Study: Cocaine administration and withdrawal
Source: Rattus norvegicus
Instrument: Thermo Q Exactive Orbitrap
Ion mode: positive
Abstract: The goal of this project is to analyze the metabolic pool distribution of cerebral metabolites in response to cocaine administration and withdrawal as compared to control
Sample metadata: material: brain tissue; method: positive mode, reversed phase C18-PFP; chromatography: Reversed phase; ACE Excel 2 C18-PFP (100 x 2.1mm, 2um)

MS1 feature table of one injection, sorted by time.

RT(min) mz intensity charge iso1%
0.53 308.2 6.6e4 - -
0.54 332.3 3.8e4 - -
0.54 443.6 3.8e4 - -
0.54 667.0 2.6e4 - -
0.55 120.2 1.1e5 - -
0.55 400.4 5.1e4 - -
0.55 514.0 3.8e4 - -
0.55 305.6 3.8e4 - -
0.55 303.6 3.6e4 - -
0.55 645.6 3.4e4 - -
0.55 436.6 3.3e4 - -
0.55 520.7 3.2e4 - -
0.55 545.5 3.1e4 - -
0.55 254.0 2.9e4 - -
0.55 600.9 2.8e4 - -
0.55 423.7 2.7e4 - -
0.55 525.9 2.7e4 - -
0.55 570.7 2.6e4 - -
0.55 591.1 2.6e4 - -
0.55 251.1 1.2e5 - -
0.55 248.0 1.0e5 - -
0.55 304.6 8.8e4 - -
0.55 262.7 6.1e4 - -
0.55 415.8 5.5e4 - -
0.55 236.9 4.6e4 - -
0.55 374.4 4.2e4 - -
0.55 249.9 4.1e4 - -
0.55 286.2 3.5e4 - -
0.55 203.1 3.3e4 - -
0.55 430.8 3.3e4 - -
0.55 333.8 3.3e4 - -
0.55 430.2 3.2e4 - -
0.55 263.9 3.2e4 - -
0.55 424.5 2.9e4 - -
0.55 479.4 2.9e4 - -
0.55 543.2 2.8e4 - -
0.55 567.0 2.8e4 - -
0.55 452.1 2.8e4 - -
0.55 515.9 2.8e4 - -
0.55 592.5 2.8e4 - -
